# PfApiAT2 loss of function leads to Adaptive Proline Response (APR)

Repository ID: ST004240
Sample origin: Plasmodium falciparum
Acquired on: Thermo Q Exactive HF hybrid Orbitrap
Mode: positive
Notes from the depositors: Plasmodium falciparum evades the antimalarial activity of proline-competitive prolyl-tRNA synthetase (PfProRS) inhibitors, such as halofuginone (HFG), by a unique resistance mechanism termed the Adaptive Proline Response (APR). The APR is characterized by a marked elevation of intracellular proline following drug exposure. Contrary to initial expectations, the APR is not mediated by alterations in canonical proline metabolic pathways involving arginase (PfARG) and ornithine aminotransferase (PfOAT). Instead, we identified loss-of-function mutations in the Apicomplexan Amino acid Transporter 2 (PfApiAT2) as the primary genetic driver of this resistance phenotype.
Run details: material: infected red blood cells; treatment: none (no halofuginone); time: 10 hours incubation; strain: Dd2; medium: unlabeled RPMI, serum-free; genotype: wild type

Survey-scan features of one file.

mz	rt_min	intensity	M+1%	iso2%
214.089	0.38	8.3e7	10	4
158.026	0.38	1.2e7	6	4
141.000	0.38	3.7e6	6	4
186.221	0.38	8.6e6	13	1
102.128	0.38	3.7e6	7	-
124.087	0.38	2.4e6	-	-
124.087	0.42	3.4e6	8	-
74.096	0.42	1.8e7	-	-
102.128	0.43	2.6e6	-	-
74.096	0.50	1.2e7	4	-
124.087	0.50	4.1e6	-	-
124.087	0.52	4.7e6	-	-
74.096	0.58	7.8e6	-	-
74.096	0.60	8.7e6	-	-
124.087	0.61	4.4e6	-	-
124.087	0.66	4.8e6	-	-
74.096	0.68	7.2e6	-	-
158.027	0.69	3.3e6	-	-
74.096	0.73	6.0e6	-	-
124.087	0.74	4.9e6	-	-
158.027	0.75	3.0e6	-	-
124.087	0.76	4.6e6	-	-
124.087	0.79	4.9e6	-	-
74.096	0.80	5.0e6	-	-
158.027	0.81	3.0e6	-	-
124.087	0.83	4.7e6	-	-
124.087	0.86	4.8e6	-	-
74.096	0.88	4.6e6	-	-
74.096	0.90	3.9e6	-	-
124.087	0.92	4.7e6	-	-
158.027	0.92	3.1e6	-	-
124.087	0.98	5.2e6	-	-
74.096	0.98	3.5e6	-	-
74.096	1.01	3.3e6	-	-
124.087	1.10	4.9e6	-	-
74.096	1.10	2.7e6	-	-
158.027	1.14	3.2e6	-	-
74.096	1.15	2.5e6	-	-
124.087	1.19	4.9e6	-	-
124.087	1.24	4.9e6	-	-
124.087	1.30	5.0e6	-	-
186.221	1.38	6.5e6	-	-
124.087	1.38	5.4e6	-	-
158.027	1.38	3.2e6	-	-
124.087	1.46	5.2e6	-	-
158.027	1.51	3.0e6	-	-
688.585	1.62	2.9e6	44	13
662.570	1.63	5.6e6	43	-
686.570	1.64	4.4e6	48	-
663.452	1.64	1.6e7	47	12
638.570	1.64	1.4e7	40	-
339.288	1.64	1.2e7	23	2
660.555	1.64	1.2e7	47	-
636.555	1.64	1.2e7	43	-
612.555	1.64	7.9e6	40	10
313.273	1.64	6.1e6	19	2
658.539	1.64	5.9e6	46	-
640.586	1.64	4.6e6	41	11
341.304	1.64	3.3e6	23	-
634.539	1.65	9.6e6	41	-
610.539	1.65	5.0e6	38	-
632.524	1.65	4.0e6	40	-
337.273	1.65	2.5e6	23	4
637.304	1.67	1.5e7	37	8
654.331	1.67	1.2e7	38	8
504.323	1.70	8.4e7	32	6
487.297	1.70	3.6e7	33	5
532.355	1.70	1.0e7	35	7
509.278	1.70	4.0e6	32	7
429.372	1.71	2.5e6	33	7
391.283	1.72	2.7e6	26	-
383.330	1.72	8.7e6	28	3
149.023	1.74	3.0e6	8	-
325.237	1.76	1.3e7	20	3
307.226	1.76	9.8e6	21	2
157.122	1.77	4.9e6	9	-
447.383	1.77	6.2e6	32	6
448.305	1.79	4.4e6	-	-
613.558	1.79	2.9e6	22	-
385.346	1.79	3.4e6	33	5
640.586	1.79	2.7e6	-	-
369.351	1.81	1.1e8	30	4
339.289	1.81	1.0e7	-	-
612.555	1.81	7.3e6	-	-
638.571	1.81	6.2e6	42	-
313.273	1.81	6.0e6	-	-
453.260	1.81	5.3e6	28	6
250.987	1.81	3.6e6	-	-
393.285	1.83	2.4e6	24	-
449.148	1.84	2.6e6	19	4
648.628	1.87	8.4e6	47	12
630.617	1.87	6.2e6	48	-
646.612	1.87	5.3e6	49	-
628.602	1.87	4.1e6	45	-
267.172	1.87	2.9e6	15	-
401.341	1.89	7.9e6	29	4
641.260	1.90	3.9e6	43	10
611.249	1.91	2.5e6	38	-
520.508	1.92	4.1e6	38	6
538.519	1.93	3.8e6	35	-
366.372	1.94	2.7e6	26	-
340.356	1.94	2.4e6	26	-
338.341	1.95	2.1e8	24	3
675.674	1.95	1.4e7	50	11
360.323	1.96	4.4e6	24	3
387.192	1.96	3.3e6	21	-
228.195	1.97	1.2e7	14	1
226.180	1.97	1.1e7	14	-
244.190	1.97	7.7e6	12	-
198.185	1.97	3.6e6	13	-
336.326	1.97	5.1e6	23	-
310.310	1.99	4.8e6	20	3
124.087	2.00	5.1e6	-	-
284.294	2.00	5.1e6	20	-
282.279	2.00	3.1e6	19	-
354.336	2.01	5.1e6	22	-
280.263	2.02	3.7e6	16	-
352.320	2.03	6.3e6	25	-
158.154	2.03	1.3e7	9	-
256.263	2.03	3.5e6	16	-
355.063	2.04	2.2e7	20	4
255.112	2.05	3.8e6	-	-
124.087	2.05	4.7e6	-	-
315.133	2.06	3.9e6	17	-
228.195	2.06	6.6e7	14	1
211.169	2.06	6.2e6	15	-
306.242	2.06	4.5e6	-	-
256.227	2.06	3.3e6	15	-
214.180	2.07	1.3e7	13	-
226.180	2.07	1.0e7	13	4
301.118	2.07	5.9e6	17	-
244.190	2.07	5.6e6	15	-
193.159	2.07	5.4e6	12	-
175.148	2.07	2.7e6	12	-
328.320	2.07	2.6e6	24	-
242.211	2.07	2.8e6	14	-
158.027	2.09	6.2e6	-	-
124.087	2.14	3.3e6	-	-
124.087	2.15	3.0e6	-	-
334.310	2.16	6.7e7	24	3
202.216	2.16	3.2e6	13	-
186.221	2.16	7.2e7	13	1
124.087	2.32	5.5e6	-	-
124.087	2.35	5.8e6	7	-
504.323	2.36	3.0e6	33	6
124.087	2.41	5.3e6	-	-
158.027	2.42	3.2e6	-	-
228.195	2.43	2.9e7	14	1
211.169	2.43	2.5e6	12	-
214.180	2.45	7.5e6	13	1
226.180	2.45	5.2e6	14	-
244.190	2.45	3.0e6	14	-
158.027	2.46	3.4e6	-	-
124.087	2.52	5.2e6	-	-
124.087	2.54	5.5e6	-	-
158.027	2.54	3.4e6	-	-
158.027	2.56	3.2e6	-	-
124.087	2.58	4.9e6	-	-
158.027	2.59	3.4e6	-	-
124.087	2.69	5.8e6	-	-
250.987	2.69	3.1e6	-	-
355.063	2.81	4.0e6	-	-
124.087	2.84	5.1e6	-	-
124.087	2.91	5.3e6	-	-
670.182	3.01	1.4e7	-	-
652.152	3.01	9.8e6	-	-
616.175	3.01	8.3e7	41	9
671.176	3.01	1.1e7	-	-
614.180	3.01	5.5e6	37	-
653.157	3.06	3.9e6	-	-
672.179	3.13	4.2e6	-	-
669.179	3.15	3.4e7	-	-
654.150	3.15	3.2e6	-	-
158.027	3.29	3.9e6	-	-
124.087	3.31	5.0e6	-	-
124.087	3.39	4.7e6	-	-
124.087	3.42	5.6e6	-	-
124.087	3.49	4.1e6	-	-
124.087	3.51	3.0e6	-	-
158.027	3.58	4.0e6	-	-
80.049	3.61	4.7e6	5	-
80.049	3.66	9.5e6	-	-
158.027	3.67	3.9e6	-	-
124.087	3.70	2.9e6	-	-
80.049	3.70	1.3e7	-	-
158.027	3.70	3.8e6	-	-
80.049	3.72	1.3e7	-	-
158.027	3.73	3.6e6	-	-
124.087	3.74	3.8e6	-	-
158.027	3.75	3.8e6	-	-
124.087	3.76	3.9e6	-	-
124.087	3.79	4.2e6	-	-
678.175	3.79	3.4e6	40	10
123.056	3.79	2.7e6	-	-
158.027	3.82	3.9e6	-	-
124.087	3.82	4.3e6	-	-
123.056	3.82	2.9e6	7	-
80.049	3.83	6.6e6	6	-
158.027	3.86	4.4e6	-	-
124.087	3.89	4.5e6	-	-
123.056	3.89	2.8e6	-	-
123.056	3.90	2.5e6	-	-
158.027	3.92	4.3e6	-	-
158.027	4.01	4.5e6	-	-
664.197	4.02	6.6e6	42	9
108.081	4.02	2.7e6	-	-
158.027	4.11	4.7e6	-	-
139.050	4.13	3.4e6	-	-
121.040	4.13	3.0e6	-	-
121.040	4.16	3.1e6	-	-
124.087	4.16	4.0e6	-	-
108.081	4.16	3.5e6	-	-
650.181	4.25	2.8e6	43	10
108.081	4.28	3.4e6	-	-
616.175	4.32	5.5e6	38	-
195.123	4.33	4.0e6	-	-
314.091	4.34	2.8e6	-	-
108.081	4.40	3.9e6	-	-
108.081	4.44	4.1e6	-	-
108.081	4.45	4.3e6	-	-
158.027	4.48	6.3e6	-	-
186.213	4.66	2.7e6	-	-
186.214	4.66	2.7e6	-	-
158.027	4.69	6.7e6	7	-
334.310	4.70	3.5e8	24	3
202.216	4.73	1.4e7	-	-
188.228	4.73	4.1e6	-	-
186.222	4.75	5.2e8	13	-
88.039	4.76	5.1e6	-	-
131.162	4.76	2.9e6	-	-
116.034	4.77	6.1e6	-	-
316.320	4.77	3.4e6	-	-
74.096	4.77	2.7e6	-	-
284.331	4.79	1.2e8	20	2
134.045	4.79	8.0e7	-	-
130.159	4.79	5.0e7	0	-
288.289	4.79	1.9e7	18	2
159.040	4.79	1.3e7	6	1
258.279	4.79	8.9e6	16	2
116.034	4.79	8.5e6	6	-
88.039	4.79	8.5e6	4	-
131.162	4.79	4.5e6	4	-
199.032	4.79	2.8e6	7	-
177.050	4.80	4.6e7	5	1
74.024	4.80	2.6e6	-	-
116.035	4.81	5.7e6	9	-
74.096	4.82	4.4e6	-	-
135.048	4.82	3.5e6	-	-
131.045	4.82	2.7e6	-	-
88.039	4.83	7.8e6	-	-
150.055	4.83	4.8e6	-	-
158.027	4.83	5.9e6	-	-
108.081	4.86	6.7e6	-	-
168.065	4.86	4.7e6	9	-
577.518	4.91	3.7e7	37	8
603.534	4.91	3.4e7	42	-
601.519	4.91	1.6e7	45	-
605.550	4.91	1.2e7	40	10
575.503	4.91	1.2e7	42	-
599.503	4.91	7.7e6	46	-
625.518	4.91	7.0e6	44	-
627.534	4.91	4.4e6	42	-
792.573	4.91	3.9e6	47	-
766.557	4.91	3.1e6	47	12
573.487	4.91	2.8e6	41	-
790.557	4.91	2.6e6	47	-
597.487	4.91	2.5e6	41	-
137.046	4.92	9.6e7	6	-
74.096	4.93	6.5e6	5	-
74.096	4.95	8.7e6	4	-
697.210	4.96	4.0e6	-	-
74.096	4.96	7.7e6	5	-
158.027	4.97	5.3e6	9	-
616.175	5.00	3.6e7	41	-
603.534	5.00	4.6e6	41	-
605.550	5.01	4.1e6	49	10
618.181	5.02	2.9e6	17	-
577.518	5.03	3.8e6	42	9
158.027	5.03	5.5e6	-	-
74.096	5.04	4.7e6	-	-
74.096	5.06	5.0e6	-	-
158.027	5.08	5.4e6	-	-
74.096	5.09	4.7e6	-	-
158.027	5.11	5.5e6	-	-
74.096	5.14	4.2e6	-	-
186.221	5.15	1.2e7	12	1
158.027	5.15	5.5e6	-	-
74.096	5.15	4.7e6	-	-
137.046	5.15	4.6e6	6	-
130.159	5.15	2.5e6	7	-
334.310	5.16	7.4e6	22	2
158.027	5.16	5.3e6	-	-
74.096	5.20	4.8e6	-	-
158.027	5.22	5.4e6	-	-
74.096	5.25	3.5e6	-	-
158.027	5.26	5.6e6	-	-
74.096	5.27	3.6e6	-	-
158.027	5.30	5.6e6	-	-
74.096	5.32	3.1e6	-	-
158.027	5.33	5.7e6	-	-
74.096	5.33	3.3e6	-	-
74.096	5.36	2.8e6	-	-
158.027	5.39	5.1e6	-	-
74.096	5.40	3.0e6	-	-
158.027	5.43	5.3e6	-	-
776.557	5.44	3.8e6	46	-
780.588	5.46	3.5e6	46	13
778.572	5.46	3.4e6	46	-
751.544	5.46	2.9e6	-	-
158.027	5.46	4.8e6	-	-
752.556	5.47	1.2e7	47	12
750.541	5.47	6.3e6	-	-
724.526	5.49	6.8e6	48	-
792.552	5.50	2.7e6	-	-
768.551	5.52	1.1e7	48	-
794.567	5.52	4.8e6	46	22
152.056	5.53	2.8e7	6	-
764.520	5.53	4.9e6	51	-
766.536	5.53	1.3e7	45	-
740.521	5.54	1.5e7	44	-
738.506	5.56	8.1e6	47	-
744.552	5.58	1.2e7	46	-
742.537	5.58	9.9e6	46	-
746.567	5.58	6.5e6	42	11
718.536	5.62	2.8e7	43	10
716.521	5.62	1.9e7	44	-
714.505	5.63	7.6e6	42	-
334.310	5.64	1.7e8	24	3
690.505	5.66	4.1e6	36	-
158.027	5.66	5.6e6	-	-
332.331	5.67	1.5e7	24	4
616.175	5.68	1.2e7	39	9
304.299	5.71	9.4e6	22	2
104.107	5.72	2.4e6	-	-
202.216	5.73	7.3e6	12	-
788.542	5.73	4.2e6	44	-
74.096	5.73	2.5e6	-	-
334.310	5.74	2.3e8	24	3
300.289	5.76	1.0e7	18	2
407.412	5.78	3.3e6	25	31
368.424	5.79	4.4e6	25	-
186.221	5.79	2.9e8	13	1
74.097	5.81	2.6e6	-	-
358.367	5.83	1.9e7	24	3
141.958	5.83	2.6e6	-	-
284.331	5.86	6.2e7	21	2
288.289	5.86	1.1e7	18	2
202.216	5.88	8.4e6	12	-
258.279	5.88	6.1e6	19	-
242.284	5.88	5.1e6	17	2
330.336	5.88	3.6e6	20	-
74.096	5.89	4.4e6	-	-
74.096	5.90	3.1e6	-	-
144.982	5.91	9.5e6	4	47
141.958	5.91	2.5e6	-	-
407.412	5.94	5.0e6	-	-
186.221	5.94	3.2e8	12	1
214.253	5.95	2.7e7	14	1
230.247	5.95	6.1e6	15	-
131.162	5.97	2.7e6	-	-
158.027	5.99	6.3e6	-	-
124.087	6.02	3.4e6	-	-
182.985	6.06	5.1e6	4	14
141.958	6.06	4.4e6	3	7
130.159	6.08	1.4e8	0	-
131.162	6.08	1.2e7	4	-
228.268	6.09	2.0e7	15	1
74.096	6.12	4.5e6	-	-
144.982	6.15	1.1e7	4	45
74.096	6.15	4.6e6	-	-
158.027	6.16	5.9e6	-	-
74.096	6.16	6.0e6	-	-
124.087	6.16	3.6e6	-	-
144.982	6.19	6.2e6	-	-
74.096	6.20	5.5e6	-	-
369.383	6.20	4.5e6	24	3
141.958	6.21	4.0e6	3	6
182.985	6.21	4.0e6	6	14
158.027	6.22	5.3e6	-	-
124.087	6.26	3.2e6	-	-
144.982	6.27	3.4e6	-	-
74.096	6.29	5.8e6	-	-
158.027	6.29	5.7e6	-	-
124.087	6.30	3.4e6	-	-
74.096	6.30	5.7e6	-	-
74.096	6.32	6.3e6	-	-
256.090	6.37	8.9e6	12	5
124.087	6.38	3.7e6	-	-
74.096	6.40	6.5e6	-	-
124.087	6.40	4.0e6	-	-
74.096	6.47	7.4e6	-	-
270.105	6.47	1.4e7	14	4
158.027	6.48	5.9e6	-	-
124.087	6.50	6.5e6	7	-
124.087	6.51	6.3e6	-	-
74.096	6.52	8.1e6	-	-
74.096	6.55	6.4e6	-	-
158.027	6.57	4.7e6	-	-
766.572	6.59	4.5e6	51	-
284.121	6.59	4.3e6	18	5
